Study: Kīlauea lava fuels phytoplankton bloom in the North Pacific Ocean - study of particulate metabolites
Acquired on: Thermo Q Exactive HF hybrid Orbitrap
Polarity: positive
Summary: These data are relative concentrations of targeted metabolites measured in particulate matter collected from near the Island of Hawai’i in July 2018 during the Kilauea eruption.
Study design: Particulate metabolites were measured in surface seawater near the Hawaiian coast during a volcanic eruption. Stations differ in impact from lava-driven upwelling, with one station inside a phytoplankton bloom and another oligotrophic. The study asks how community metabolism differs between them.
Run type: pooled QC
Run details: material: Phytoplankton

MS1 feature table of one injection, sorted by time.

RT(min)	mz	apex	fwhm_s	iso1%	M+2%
0.55	148.5225	4.2e4	2	-	-
0.55	228.1052	3.8e4	3	-	-
0.55	123.0442	3.6e4	2	-	-
0.56	173.0302	4.1e5	4	-	-
0.56	97.0653	3.5e5	4	-	-
0.56	156.9841	2.8e5	4	-	-
0.56	99.0445	1.5e5	4	-	-
0.56	133.9681	1.0e5	3	-	-
0.56	146.0386	6.3e4	3	-	-
0.56	216.0543	6.2e4	3	-	-
0.56	133.0649	4.1e4	2	-	-
0.56	124.0340	4.0e4	2	-	-
0.56	276.9132	3.7e4	2	-	-
0.56	151.0754	3.3e4	2	-	-
0.56	144.1019	3.2e4	3	-	-
0.56	105.0703	3.1e4	2	-	-
0.56	115.0757	5.2e5	4	7	-
0.56	101.0602	3.9e5	4	-	-
0.56	136.0216	2.7e5	3	-	-
0.56	139.1118	1.6e5	3	-	-
0.56	216.0964	1.1e5	3	-	-
0.56	198.0106	9.5e4	3	-	-
0.56	226.0532	8.8e4	3	-	-
0.56	174.9946	8.7e4	3	-	-
0.56	109.0652	7.2e4	3	-	-
0.56	104.0710	6.0e4	3	-	-
0.56	222.1126	6.0e4	3	-	-
0.56	171.1380	5.6e4	3	-	-
0.56	104.0266	5.6e4	3	-	-
0.56	106.0422	5.1e4	1	-	-
0.56	137.0962	4.7e4	3	-	-
0.56	121.1014	4.5e4	3	-	-
0.56	135.1169	3.9e4	2	-	-
0.56	149.0598	3.9e4	2	-	-
0.56	214.1153	3.6e4	3	-	-
0.56	169.0859	3.5e4	2	-	-
0.56	286.9419	3.3e4	2	-	-
0.56	119.0494	3.3e4	3	-	-
0.57	102.0918	5.2e5	4	6	-
0.57	96.0030	4.8e5	4	-	-
0.57	94.0656	4.4e5	4	-	-
0.57	129.0912	4.2e5	4	10	-
0.57	95.0190	3.9e5	3	-	-
0.57	114.0917	3.5e5	4	-	-
0.57	100.1125	2.7e5	4	-	-
0.57	113.0600	2.5e5	4	-	-
0.57	210.0584	2.4e5	3	-	-
0.57	111.0808	2.3e5	3	-	-
0.57	127.0755	2.1e5	3	-	-
0.57	95.0860	1.6e5	4	-	-
0.57	125.0599	1.1e5	4	-	-
0.57	139.0754	1.0e5	3	-	-
0.57	177.0550	8.7e4	4	-	-
0.57	153.0910	7.8e4	3	-	-
0.57	135.0441	7.7e4	4	-	-
0.57	126.9826	7.6e4	3	-	-
0.57	136.0757	5.8e4	2	-	-
0.57	160.0305	5.8e4	2	-	-
0.57	151.1118	5.4e4	2	-	-
0.57	223.0966	5.0e4	2	-	-
0.57	125.0235	4.1e4	3	-	-
0.57	237.9379	3.2e4	2	-	-
0.57	102.0135	5.2e5	1	-	-
0.57	176.0134	5.0e5	1	-	-
0.57	199.0295	3.5e5	1	-	-
0.57	122.0603	2.5e5	4	-	-
0.57	116.1073	1.2e5	3	-	-
0.57	96.0530	9.8e4	3	-	-
0.57	188.5635	9.0e4	4	-	-
0.58	184.0303	7.5e5	1	-	-
0.59	323.0914	6.8e5	1	-	-
0.59	200.0769	5.2e5	1	-	-
0.59	225.9867	6.7e5	2	-	-
0.59	129.9793	4.7e5	2	-	-
0.60	103.5512	7.9e5	2	-	-
0.60	292.2927	7.9e5	3	-	-
0.60	346.9184	7.9e5	3	-	-
0.60	292.6246	7.6e5	2	-	-
0.60	396.9016	7.3e5	2	-	-
0.60	208.4832	7.0e5	2	-	-
0.60	360.4414	6.8e5	1	-	-
0.60	333.4300	6.5e5	2	-	-
0.60	226.9813	6.4e5	2	-	-
0.60	103.5525	5.8e5	2	-	-
0.60	239.0337	4.9e5	2	-	-
0.60	105.4926	7.7e5	2	-	-
0.60	112.9872	7.7e5	3	-	-
0.60	321.9364	6.2e5	3	-	-
0.61	145.4889	7.6e5	2	-	-
0.61	180.5748	6.4e5	2	-	-
0.61	394.4112	6.1e5	2	-	-
0.61	186.4970	4.7e5	2	-	-
0.61	109.5610	7.8e5	4	-	-
0.61	218.4516	7.8e5	2	-	-
0.61	164.4918	7.7e5	3	-	-
0.61	351.9116	7.5e5	2	-	-
0.61	92.5229	7.2e5	3	-	-
0.61	284.0039	7.0e5	2	-	-
0.61	452.8749	6.3e5	2	-	-
0.61	128.4950	6.2e5	3	-	-
